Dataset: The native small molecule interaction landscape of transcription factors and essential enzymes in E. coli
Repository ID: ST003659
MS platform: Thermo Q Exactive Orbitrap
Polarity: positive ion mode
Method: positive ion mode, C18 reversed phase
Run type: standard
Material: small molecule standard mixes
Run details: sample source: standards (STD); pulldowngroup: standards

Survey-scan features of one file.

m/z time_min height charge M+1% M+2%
291.011 1.44 5.1e4 - - -
320.949 1.44 4.9e4 - - -
360.894 1.44 4.5e4 - - -
224.948 1.44 4.3e4 - - -
281.027 1.44 4.3e4 - - -
223.606 1.44 4.0e4 - - -
217.003 1.44 3.8e4 - - -
391.913 1.44 3.6e4 - - -
355.983 1.44 3.6e4 - - -
308.985 1.44 3.3e4 - - -
277.972 1.44 2.9e4 - - -
274.985 1.44 2.9e4 - - -
377.934 1.44 2.8e4 - - -
323.960 1.44 2.6e4 - - -
361.952 1.44 2.5e4 - - -
280.991 1.44 2.5e4 - - -
348.944 1.44 2.4e4 - - -
363.918 1.44 2.3e4 - - -
319.965 1.44 2.3e4 - - -
250.986 1.44 2.3e4 - - -
347.972 1.44 2.3e4 - - -
333.956 1.44 2.2e4 - - -
280.868 1.44 1.6e4 - - -
278.009 1.46 1.3e5 - - -
346.140 1.46 6.7e4 - - -
305.986 1.46 6.6e4 - - -
313.017 1.46 5.1e4 - - -
273.977 1.46 5.0e4 - - -
287.993 1.46 4.4e4 - - -
228.980 1.46 4.3e4 - - -
244.995 1.46 3.9e4 - - -
249.055 1.46 3.3e4 - - -
261.006 1.46 3.0e4 - - -
291.988 1.46 2.7e4 - - -
378.905 1.46 2.7e4 - - -
221.024 1.46 2.7e4 - - -
334.965 1.46 2.5e4 - - -
354.923 1.46 2.2e4 - - -
157.050 1.46 1.9e4 - - -
202.964 1.46 1.8e4 - - -
356.900 1.46 1.7e4 - - -
309.944 1.46 1.6e4 - - -
236.990 1.48 2.1e4 - - -
271.263 1.52 5.7e4 - - -
277.014 1.52 3.3e4 - - -
301.973 1.52 2.2e4 - - -
277.921 1.52 1.9e4 - - -
157.013 1.54 9.1e4 - - -
262.894 1.54 4.6e4 - - -
521.088 1.55 4.9e4 - - -
285.863 1.57 4.5e4 - - -
203.939 1.57 2.5e4 - - -
288.123 1.57 2.0e4 - - -
196.097 1.57 1.8e4 - - -
329.223 1.57 1.7e4 - - -
274.949 1.61 1.2e5 - - -
183.912 1.61 4.1e4 - - -
341.880 1.61 1.7e4 - - -
256.938 1.63 3.3e4 - - -
206.974 1.65 1.4e5 - - -
213.091 1.65 1.2e5 - - -
224.985 1.65 5.1e4 - - -
241.987 1.65 4.1e4 - - -
276.108 1.65 2.9e4 - - -
294.920 1.66 2.4e5 - - -
231.970 1.66 7.6e4 - - -
214.085 1.68 1.7e5 2 22 -
427.162 1.68 8.5e4 - - -
284.113 1.70 8.8e4 - - -
248.092 1.70 5.7e4 - - -
166.086 1.70 5.2e4 - - -
268.129 1.70 5.0e4 - - -
384.038 1.70 4.3e4 - - -
320.022 1.70 3.5e4 - - -
266.911 1.70 2.0e4 - - -
326.082 1.70 1.7e4 - - -
338.032 1.72 4.0e4 - - -
485.812 1.72 1.8e4 - - -
316.921 1.72 1.7e4 - - -
262.033 1.78 2.5e5 - - -
220.009 1.78 1.8e5 - - -
233.988 1.78 1.5e5 - - -
190.048 1.78 1.5e5 - - -
188.001 1.78 1.5e5 - - -
407.089 1.78 1.4e5 - - -
214.051 1.78 1.4e5 - - -
150.059 1.78 1.3e5 - - -
324.003 1.78 1.3e5 - - -
312.052 1.78 1.2e5 - - -
281.965 1.78 1.1e5 - - -
290.986 1.78 9.9e4 - - -
300.038 1.78 9.6e4 - - -
280.013 1.78 8.7e4 - - -
305.002 1.78 8.7e4 - - -
312.015 1.78 8.4e4 - - -
248.027 1.78 8.3e4 - - -
379.968 1.78 7.8e4 - - -
391.919 1.78 7.2e4 - - -
330.026 1.78 6.4e4 - - -
233.017 1.78 6.4e4 - - -
201.998 1.78 6.4e4 - - -
263.999 1.78 6.0e4 - - -
290.997 1.78 6.0e4 - - -
422.937 1.78 5.9e4 - - -
243.002 1.78 5.8e4 - - -
203.999 1.78 5.6e4 - - -
238.108 1.78 5.6e4 - - -
289.999 1.78 5.6e4 - - -
248.004 1.78 5.2e4 - - -
295.990 1.78 5.0e4 - - -
204.037 1.78 4.8e4 - - -
308.030 1.78 4.7e4 - - -
260.044 1.78 4.6e4 - - -
283.962 1.78 4.0e4 - - -
266.037 1.78 4.0e4 - - -
409.929 1.78 3.8e4 - - -
351.973 1.78 3.6e4 - - -
198.077 1.78 3.2e4 - - -
266.000 1.78 3.2e4 - - -
266.064 1.78 3.1e4 - - -
314.047 1.78 2.8e4 - - -
276.022 1.78 2.8e4 - - -
401.994 1.78 2.8e4 - - -
361.140 1.81 4.8e4 - - -
167.107 1.81 1.6e4 - - -
301.118 1.83 4.4e4 - - -
276.144 1.85 3.7e4 - - -
250.074 1.87 2.5e5 1 11 -
303.994 1.87 6.2e4 - - -
232.064 1.87 4.8e4 - - -
660.309 1.87 3.7e4 - - -
349.999 1.87 2.8e4 - - -
204.069 1.87 2.3e4 - - -
161.071 1.87 2.3e4 - - -
187.087 1.87 2.1e4 - - -
458.204 1.89 2.0e5 1 26 -
201.102 1.89 1.4e5 - - -
169.595 1.89 1.3e5 2 28 -
261.123 1.89 1.0e5 - - -
321.156 1.89 9.1e4 - - -
273.100 1.89 8.7e4 - - -
221.608 1.89 7.9e4 - - -
401.171 1.89 6.9e4 - - -
175.087 1.89 5.7e4 - - -
160.590 1.89 4.6e4 - - -
252.616 1.89 4.5e4 - - -
320.172 1.89 4.4e4 - - -
303.145 1.89 3.7e4 - - -
383.160 1.89 3.5e4 - - -
172.108 1.89 3.0e4 - - -
486.216 1.89 2.9e4 - - -
199.944 1.89 1.8e4 - - -
151.035 1.89 1.7e4 - - -
199.170 1.89 1.7e4 - - -
292.043 1.90 5.2e4 - - -
299.999 1.92 2.5e5 - - -
224.023 1.92 2.1e5 - - -
343.038 1.92 1.9e5 - - -
200.050 1.92 1.9e5 - - -
315.043 1.92 1.7e5 - - -
272.004 1.92 1.7e5 - - -
260.053 1.92 1.6e5 - - -
300.032 1.92 1.6e5 - - -
303.092 1.92 1.4e5 - - -
228.045 1.92 1.3e5 - - -
193.990 1.92 1.2e5 - - -
280.999 1.92 1.2e5 - - -
238.988 1.92 1.1e5 - - -
229.967 1.92 1.1e5 - - -
255.044 1.92 1.0e5 - - -
289.970 1.92 9.0e4 - - -
327.970 1.92 8.9e4 - - -
206.012 1.92 8.6e4 - - -
335.005 1.92 8.4e4 - - -
177.995 1.92 8.2e4 - - -
195.990 1.92 8.0e4 - - -
328.027 1.92 7.7e4 - - -
316.076 1.92 7.2e4 - - -
253.993 1.92 6.8e4 - - -
248.040 1.92 6.6e4 - - -
210.034 1.92 6.6e4 - - -
317.002 1.92 6.3e4 - - -
238.000 1.92 5.9e4 - - -
238.999 1.92 5.9e4 - - -
266.995 1.92 5.7e4 - - -
262.055 1.92 5.5e4 - - -
271.014 1.92 5.5e4 - - -
272.990 1.92 5.4e4 - - -
367.915 1.92 5.3e4 - - -
197.039 1.92 5.3e4 - - -
254.012 1.92 5.2e4 - - -
219.990 1.92 4.9e4 - - -
196.006 1.92 4.9e4 - - -
267.019 1.92 4.8e4 - - -
250.984 1.92 4.7e4 - - -
284.988 1.92 4.7e4 - - -
182.039 1.92 4.6e4 - - -
284.027 1.92 4.6e4 - - -
216.061 1.92 4.2e4 - - -
208.046 1.92 4.1e4 - - -
243.019 1.92 4.1e4 - - -
256.998 1.92 4.0e4 - - -
370.939 1.92 3.8e4 - - -
175.979 1.92 3.8e4 - - -
262.048 1.92 3.8e4 - - -
211.956 1.92 3.8e4 - - -
197.986 1.92 3.8e4 - - -
260.016 1.92 3.7e4 - - -
223.976 1.92 3.5e4 - - -
329.060 1.92 3.4e4 - - -
265.988 1.92 3.3e4 - - -
291.011 1.92 3.3e4 - - -
291.967 1.92 3.3e4 - - -
212.001 1.92 3.2e4 - - -
356.923 1.92 3.2e4 - - -
231.964 1.92 3.2e4 - - -
280.003 1.92 3.1e4 - - -
211.977 1.92 3.1e4 - - -
171.033 1.92 2.7e4 - - -
206.082 1.92 2.6e4 - - -
399.347 1.92 2.4e4 - - -
385.925 1.92 2.4e4 - - -
347.029 1.92 2.2e4 - - -
340.953 1.92 2.2e4 - - -
274.032 1.92 2.1e4 - - -
161.096 1.92 1.8e4 - - -
224.985 1.94 2.3e5 - - -
227.050 1.94 1.9e5 1 10 -
241.029 1.94 1.4e5 1 17 -
237.007 1.94 1.0e5 - - -
388.187 1.94 9.6e4 - - -
206.974 1.94 9.4e4 - - -
274.108 1.94 8.9e4 - - -
213.034 1.94 8.6e4 - - -
195.023 1.94 8.4e4 - - -
301.130 1.94 7.6e4 - - -
423.166 1.94 7.2e4 - - -
223.018 1.94 6.6e4 - - -
531.073 1.94 6.6e4 - - -
270.990 1.94 6.6e4 - - -
178.979 1.94 6.5e4 - - -
370.915 1.94 6.3e4 - - -
242.024 1.94 6.0e4 - - -
359.021 1.94 5.9e4 - - -
194.081 1.94 5.9e4 - - -
485.184 1.94 5.8e4 - - -
255.018 1.94 5.8e4 - - -
318.132 1.94 5.6e4 - - -
237.992 1.94 5.5e4 - - -
261.131 1.94 4.7e4 - - -
233.029 1.94 4.5e4 - - -
196.990 1.94 4.5e4 - - -
305.027 1.94 4.5e4 - - -
199.054 1.94 3.9e4 - - -
503.099 1.94 3.7e4 - - -
283.108 1.94 3.7e4 - - -
209.012 1.94 3.7e4 - - -
495.096 1.94 3.6e4 - - -
242.951 1.94 3.6e4 - - -
165.971 1.94 3.2e4 - - -
185.039 1.94 3.1e4 - - -
241.987 1.94 3.0e4 - - -
256.975 1.94 3.0e4 - - -
533.071 1.94 2.9e4 - - -
214.956 1.94 2.8e4 - - -
256.003 1.94 2.8e4 - - -
218.996 1.94 2.7e4 - - -
251.982 1.94 2.6e4 - - -
315.021 1.94 2.6e4 - - -
283.998 1.94 2.5e4 - - -
273.037 1.94 2.5e4 - - -
211.005 1.94 2.4e4 - - -
274.986 1.94 2.3e4 - - -
293.983 1.94 2.3e4 - - -
279.034 1.94 2.2e4 - - -
421.151 1.94 2.1e4 - - -
290.032 1.94 2.1e4 - - -
228.008 1.94 2.0e4 - - -
241.108 1.94 2.0e4 - - -
542.754 1.94 1.9e4 - - -
277.032 1.94 1.6e4 - - -
218.102 1.96 2.2e5 - - -
439.162 1.96 1.4e5 1 23 -
318.027 1.96 1.3e5 - - -
319.140 1.96 1.2e5 - - -
200.092 1.96 1.1e5 - - -
170.092 1.96 1.1e5 - - -
258.149 1.96 9.8e4 - - -
243.124 1.96 9.7e4 - - -
191.081 1.96 8.8e4 - - -
255.113 1.96 7.7e4 - - -
463.159 1.96 6.0e4 - - -
172.097 1.96 5.9e4 - - -
212.087 1.96 4.1e4 - - -
237.102 1.96 3.9e4 - - -
260.071 1.96 3.9e4 - - -
359.124 1.96 3.4e4 - - -
383.922 1.96 3.1e4 - - -
201.066 1.96 3.1e4 - - -
273.123 1.96 2.9e4 - - -
190.795 1.96 2.3e4 - - -
425.864 1.96 1.7e4 - - -
174.091 1.98 4.8e4 - - -
169.061 1.98 3.2e4 - - -
183.081 1.98 1.7e4 - - -
256.064 2.05 2.4e5 - - -
244.097 2.05 1.8e5 1 20 -
453.860 2.05 2.9e4 - - -
276.123 2.07 6.2e4 - - -
227.201 2.07 2.1e4 - - -
276.144 2.09 1.2e5 - - -
258.113 2.09 3.0e4 - - -
281.887 2.09 1.8e4 - - -
180.138 2.10 2.7e4 - - -
248.103 2.10 2.3e4 - - -
282.097 2.12 2.1e5 1 15 -
264.087 2.12 4.8e4 - - -
336.017 2.12 3.7e4 - - -
324.066 2.12 3.0e4 - - -
303.134 2.12 2.3e4 - - -
300.202 2.12 2.2e4 - - -
218.081 2.12 1.7e4 - - -
246.076 2.14 2.2e4 - - -
185.042 2.14 2.2e4 - - -
309.977 2.16 2.5e5 - - -
278.999 2.16 2.4e5 - - -
250.964 2.16 2.4e5 - - -
329.032 2.16 2.3e5 - - -
271.039 2.16 2.1e5 1 10 15
234.969 2.16 2.0e5 - - -
331.070 2.16 1.9e5 - - -
257.024 2.16 1.7e5 - - -
267.008 2.16 1.7e5 - - -
280.997 2.16 1.7e5 1 10 -
249.055 2.16 1.7e5 - - -
255.034 2.16 1.7e5 - - -
337.973 2.16 1.6e5 1 17 -
317.081 2.16 1.6e5 - - -
285.019 2.16 1.5e5 1 13 -
286.941 2.16 1.5e5 1 10 28
221.033 2.16 1.5e5 - - -
201.016 2.16 1.1e5 - - -
446.956 2.16 1.1e5 - - -
388.187 2.16 1.1e5 - - -
264.029 2.16 9.7e4 - - -
410.030 2.16 9.2e4 - - -
319.030 2.16 8.7e4 - - -
367.118 2.16 8.6e4 - - -
363.039 2.16 8.2e4 - - -
456.986 2.16 7.5e4 - - -
356.973 2.16 7.0e4 - - -
299.036 2.16 6.8e4 - - -
364.045 2.16 6.6e4 - - -
261.006 2.16 6.5e4 - - -
228.980 2.16 6.4e4 - - -
377.934 2.16 6.4e4 - - -
263.027 2.16 6.3e4 - - -
295.003 2.16 6.2e4 - - -
204.008 2.16 6.2e4 - - -
203.049 2.16 6.1e4 - - -
306.969 2.16 6.0e4 - - -
205.030 2.16 5.9e4 - - -
335.001 2.16 5.7e4 - - -
178.026 2.16 5.4e4 - - -
267.967 2.16 5.3e4 - - -
409.972 2.16 5.2e4 - - -
262.987 2.16 5.1e4 - - -
384.944 2.16 5.0e4 - - -
239.013 2.16 5.0e4 - - -
364.926 2.16 4.9e4 - - -
253.022 2.16 4.8e4 - - -
193.065 2.16 4.7e4 - - -
295.962 2.16 4.7e4 - - -
294.974 2.16 4.5e4 - - -
263.972 2.16 4.5e4 - - -
265.020 2.16 4.5e4 - - -
276.963 2.16 4.2e4 - - -
292.975 2.16 4.1e4 - - -
263.935 2.16 4.0e4 - - -
250.986 2.16 3.9e4 - - -
351.988 2.16 3.9e4 - - -
295.972 2.16 3.8e4 - - -
277.951 2.16 3.7e4 - - -
377.016 2.16 3.7e4 - - -
300.965 2.16 3.7e4 - - -
349.017 2.16 3.7e4 - - -
349.938 2.16 3.5e4 - - -
238.958 2.16 3.5e4 - - -
267.001 2.16 3.3e4 - - -
448.954 2.16 3.2e4 - - -
210.968 2.16 3.1e4 - - -
356.990 2.16 3.0e4 - - -
317.026 2.16 3.0e4 - - -
353.032 2.16 2.8e4 - - -
151.039 2.16 2.7e4 - - -
300.956 2.16 2.7e4 - - -
226.985 2.16 2.5e4 - - -
315.046 2.16 2.4e4 - - -
323.993 2.16 2.3e4 - - -
217.038 2.16 2.2e4 - - -
